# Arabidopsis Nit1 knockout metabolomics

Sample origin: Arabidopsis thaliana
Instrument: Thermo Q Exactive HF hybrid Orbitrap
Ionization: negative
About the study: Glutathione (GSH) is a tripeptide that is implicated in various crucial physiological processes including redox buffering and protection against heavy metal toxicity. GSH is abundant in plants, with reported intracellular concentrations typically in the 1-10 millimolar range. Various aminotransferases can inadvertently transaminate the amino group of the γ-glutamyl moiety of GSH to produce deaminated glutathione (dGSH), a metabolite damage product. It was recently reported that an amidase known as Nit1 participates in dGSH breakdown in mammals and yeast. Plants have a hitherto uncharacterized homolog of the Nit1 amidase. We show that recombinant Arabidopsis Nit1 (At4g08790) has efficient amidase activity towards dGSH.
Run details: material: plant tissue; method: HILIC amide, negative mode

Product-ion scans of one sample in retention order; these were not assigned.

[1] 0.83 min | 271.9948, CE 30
73.5415:3 98.9478:100 103.1295:3 186.5942:3 219.5717:4 219.5927:5

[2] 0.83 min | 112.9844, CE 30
52.5916:14 83.5965:14 84.7091:14 85.0032:100

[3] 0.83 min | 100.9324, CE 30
84.9499:100

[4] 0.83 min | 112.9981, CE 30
50.0830:16 85.0031:76 106.6061:17 112.9979:100

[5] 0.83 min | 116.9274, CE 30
73.0282:2 99.9246:19 116.9274:100

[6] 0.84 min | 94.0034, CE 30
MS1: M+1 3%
57.3161:1 64.0054:50 66.2780:2 77.6401:1 94.0035:100

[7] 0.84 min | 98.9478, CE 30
82.9529:5 98.9479:100

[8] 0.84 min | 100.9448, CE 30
84.9500:5 100.9449:100

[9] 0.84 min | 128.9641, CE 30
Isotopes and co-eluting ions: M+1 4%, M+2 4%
56.9791:100 85.9942:3 96.0803:3 102.9605:4 128.9641:74

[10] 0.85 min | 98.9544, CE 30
82.9529:4 98.9545:100

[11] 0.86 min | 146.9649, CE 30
50.8920:4 61.9870:100 62.2868:4 67.6200:4 80.1423:4 87.9241:5 102.9475:18

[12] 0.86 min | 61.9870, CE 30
61.9870:100

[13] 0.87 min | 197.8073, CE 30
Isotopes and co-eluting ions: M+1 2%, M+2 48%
61.9871:3 153.8988:3 160.8413:33 162.8383:86 197.8074:100

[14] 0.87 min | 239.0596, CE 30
91.0208:6 223.0281:100

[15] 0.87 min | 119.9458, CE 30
58.7645:4 61.9870:100 78.3889:4 80.0386:4

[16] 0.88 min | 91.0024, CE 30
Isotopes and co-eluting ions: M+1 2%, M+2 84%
55.4446:10 65.3710:10 74.9894:100

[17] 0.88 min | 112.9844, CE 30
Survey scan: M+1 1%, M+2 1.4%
60.6590:88 65.5542:63 66.1391:82 68.9943:100

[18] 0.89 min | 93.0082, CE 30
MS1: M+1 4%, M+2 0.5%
64.0053:3 65.0132:39 65.9972:12 93.0082:100

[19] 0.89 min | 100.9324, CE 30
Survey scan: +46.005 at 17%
59.0128:1 73.0284:2 84.9501:4 89.9181:1 100.9325:100

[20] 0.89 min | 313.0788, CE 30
74.9894:8 91.0208:100 92.9999:9

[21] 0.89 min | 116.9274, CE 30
73.0283:2 99.9245:17 116.9274:100

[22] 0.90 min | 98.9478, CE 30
82.9527:4 98.9477:100

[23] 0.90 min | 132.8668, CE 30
69.0725:1 71.0125:3 94.9193:1 95.0861:1 115.0025:3 132.8668:100

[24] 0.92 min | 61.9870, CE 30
61.9870:100

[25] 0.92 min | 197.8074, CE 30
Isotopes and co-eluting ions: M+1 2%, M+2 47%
160.8413:36 162.8383:94 197.8074:100

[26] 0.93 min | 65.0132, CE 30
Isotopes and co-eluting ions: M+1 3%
64.0054:3 65.0132:100

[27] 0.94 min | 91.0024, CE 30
50.0023:100 64.0180:26 65.0130:2 74.9894:2

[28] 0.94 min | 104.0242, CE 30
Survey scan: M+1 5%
53.0206:42 53.6640:40 74.0236:100 77.4769:46 87.6533:53

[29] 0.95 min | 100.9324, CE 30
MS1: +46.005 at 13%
56.0234:1 59.0125:1 73.0079:1 73.0282:1 84.9498:2 100.9324:100

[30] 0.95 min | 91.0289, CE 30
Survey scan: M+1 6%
50.0023:48 64.0179:10 91.0289:100

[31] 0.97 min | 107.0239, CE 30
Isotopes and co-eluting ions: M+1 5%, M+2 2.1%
64.0053:7 65.0132:100 107.0239:69

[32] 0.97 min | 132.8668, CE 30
71.0125:2 115.0026:6 132.8669:100

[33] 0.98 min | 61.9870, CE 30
61.9870:100

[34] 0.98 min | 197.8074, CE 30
160.8413:29 162.8382:84 197.8074:100

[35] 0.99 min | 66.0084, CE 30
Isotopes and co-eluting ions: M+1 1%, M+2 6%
66.0084:100

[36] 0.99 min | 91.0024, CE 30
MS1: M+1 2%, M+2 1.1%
50.0023:100 52.9196:10 64.0180:59

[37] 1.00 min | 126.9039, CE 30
126.8813:2 126.9039:100 126.9324:1

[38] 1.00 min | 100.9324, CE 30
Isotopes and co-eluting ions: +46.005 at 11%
62.9683:1 73.0283:2 100.9324:100

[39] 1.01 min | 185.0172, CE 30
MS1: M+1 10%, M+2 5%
66.0085:2 134.9343:1 141.0906:1 158.0236:5 185.0172:100

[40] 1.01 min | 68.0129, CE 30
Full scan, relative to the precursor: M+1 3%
50.0023:14 65.9972:3 68.0128:100

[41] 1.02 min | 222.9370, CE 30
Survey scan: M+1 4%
126.9039:100

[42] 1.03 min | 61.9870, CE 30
61.9870:100

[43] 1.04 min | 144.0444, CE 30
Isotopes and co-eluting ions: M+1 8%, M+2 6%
116.0494:1 144.0444:100

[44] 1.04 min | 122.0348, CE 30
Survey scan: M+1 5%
52.8998:11 55.0478:11 57.9745:20 61.9871:50 95.0239:100 96.8973:12 122.0317:63

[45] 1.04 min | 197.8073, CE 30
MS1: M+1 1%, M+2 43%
139.9104:2 160.8413:35 162.8383:85 197.8074:100

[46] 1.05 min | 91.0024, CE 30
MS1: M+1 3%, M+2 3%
51.2213:96 56.3868:83 57.0117:87 81.2101:100

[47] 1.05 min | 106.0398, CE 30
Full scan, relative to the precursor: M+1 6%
65.0132:100 106.0399:71

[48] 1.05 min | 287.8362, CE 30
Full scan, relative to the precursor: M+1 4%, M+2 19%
57.9743:8 165.9159:4 229.8607:100

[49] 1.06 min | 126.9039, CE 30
126.9039:100

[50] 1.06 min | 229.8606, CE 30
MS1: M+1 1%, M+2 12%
57.9743:90 165.9159:31 229.8606:100

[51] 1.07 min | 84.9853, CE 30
57.9744:100 76.7893:5

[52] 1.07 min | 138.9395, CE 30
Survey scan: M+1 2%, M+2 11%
57.9743:100 67.0014:3 68.8048:3 72.5853:3 83.6868:3 89.5852:3 93.8106:3 124.1772:3 134.9366:3

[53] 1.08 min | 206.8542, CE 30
57.9743:100 206.8543:66

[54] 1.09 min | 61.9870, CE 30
61.9870:100

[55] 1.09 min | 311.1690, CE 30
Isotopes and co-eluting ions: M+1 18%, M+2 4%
93.9506:1 164.7968:2 183.0113:3 229.8610:1 239.9054:1 272.7717:2 281.0453:2 296.0676:2 311.1689:100

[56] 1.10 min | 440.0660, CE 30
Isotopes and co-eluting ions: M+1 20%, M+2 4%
57.9743:100

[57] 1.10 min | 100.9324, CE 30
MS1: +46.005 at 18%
55.0176:2 59.0126:4 73.0283:4 100.9324:100

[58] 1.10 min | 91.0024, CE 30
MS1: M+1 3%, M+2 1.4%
50.0545:73 55.0396:74 56.1083:69 69.6155:100

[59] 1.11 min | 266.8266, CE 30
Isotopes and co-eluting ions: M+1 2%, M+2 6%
57.9744:10 206.8543:10 208.8510:100 266.8283:3

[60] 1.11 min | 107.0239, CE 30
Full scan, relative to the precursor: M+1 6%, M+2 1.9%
100.6469:60 107.0236:100

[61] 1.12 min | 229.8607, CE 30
57.9743:76 86.7915:2 165.9156:22 166.2618:2 189.7498:2 218.6544:4 229.8606:100

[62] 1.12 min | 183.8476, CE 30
57.9743:100 116.0495:3 157.0398:3 183.8480:43

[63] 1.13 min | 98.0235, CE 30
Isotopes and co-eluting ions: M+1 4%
52.6367:19 83.3266:18 95.9949:20 98.0237:100

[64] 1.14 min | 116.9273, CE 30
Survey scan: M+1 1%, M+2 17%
73.0282:2 99.9245:19 116.9274:100

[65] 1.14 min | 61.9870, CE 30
61.9870:100

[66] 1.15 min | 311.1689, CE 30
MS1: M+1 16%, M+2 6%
183.0117:5 311.1690:100

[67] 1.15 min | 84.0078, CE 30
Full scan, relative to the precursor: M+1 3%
70.7054:8 74.8482:8 84.0078:100

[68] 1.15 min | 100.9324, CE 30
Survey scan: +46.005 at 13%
59.0125:12 61.0053:1 71.0125:2 73.0282:16 100.9324:100

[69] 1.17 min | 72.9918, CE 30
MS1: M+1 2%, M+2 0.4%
72.9918:100

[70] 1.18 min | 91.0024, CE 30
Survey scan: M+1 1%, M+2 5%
59.1874:96 60.3904:100 65.5626:95

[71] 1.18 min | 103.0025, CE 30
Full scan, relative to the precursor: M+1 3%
75.0073:100 79.3820:89

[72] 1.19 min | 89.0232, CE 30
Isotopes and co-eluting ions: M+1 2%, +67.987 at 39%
56.8441:27 59.0125:30 61.1949:25 89.0234:100

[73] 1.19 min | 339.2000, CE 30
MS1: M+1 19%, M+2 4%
183.0114:4 339.1999:100

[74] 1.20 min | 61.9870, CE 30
61.9870:100

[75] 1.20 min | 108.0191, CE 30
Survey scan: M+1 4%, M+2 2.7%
63.4617:2 65.9972:100 108.0192:9

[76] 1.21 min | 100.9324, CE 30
50.8990:1 73.0281:2 100.9324:100

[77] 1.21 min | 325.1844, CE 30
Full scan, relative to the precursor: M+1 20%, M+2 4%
183.0113:5 325.1842:100

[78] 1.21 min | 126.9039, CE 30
126.9038:100 126.9269:1

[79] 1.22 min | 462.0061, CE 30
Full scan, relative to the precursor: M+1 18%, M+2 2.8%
126.9039:100

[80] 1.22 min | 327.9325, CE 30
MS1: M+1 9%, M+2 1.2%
126.9039:100

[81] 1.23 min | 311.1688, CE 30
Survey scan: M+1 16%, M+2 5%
183.0114:6 311.1687:100

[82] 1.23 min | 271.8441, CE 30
126.9040:100 254.8177:10 271.8440:10

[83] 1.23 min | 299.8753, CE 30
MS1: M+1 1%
126.9039:100 254.8174:7

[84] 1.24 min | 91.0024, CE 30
65.2985:87 85.8418:87 87.6577:100

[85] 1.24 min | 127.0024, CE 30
126.8814:1 126.9039:100 126.9329:1

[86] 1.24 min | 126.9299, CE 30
126.8817:1 126.9039:100 126.9267:1 126.9320:1

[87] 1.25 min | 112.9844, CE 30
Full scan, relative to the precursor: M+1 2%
68.9944:100 112.9844:4

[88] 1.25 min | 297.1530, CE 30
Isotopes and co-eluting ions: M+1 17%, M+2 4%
183.0114:6 297.1529:100

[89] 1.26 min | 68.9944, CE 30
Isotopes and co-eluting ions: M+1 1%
68.9944:100

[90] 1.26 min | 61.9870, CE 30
61.9870:100

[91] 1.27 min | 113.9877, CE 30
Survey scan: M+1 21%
68.9944:100 69.9978:98 113.9879:8
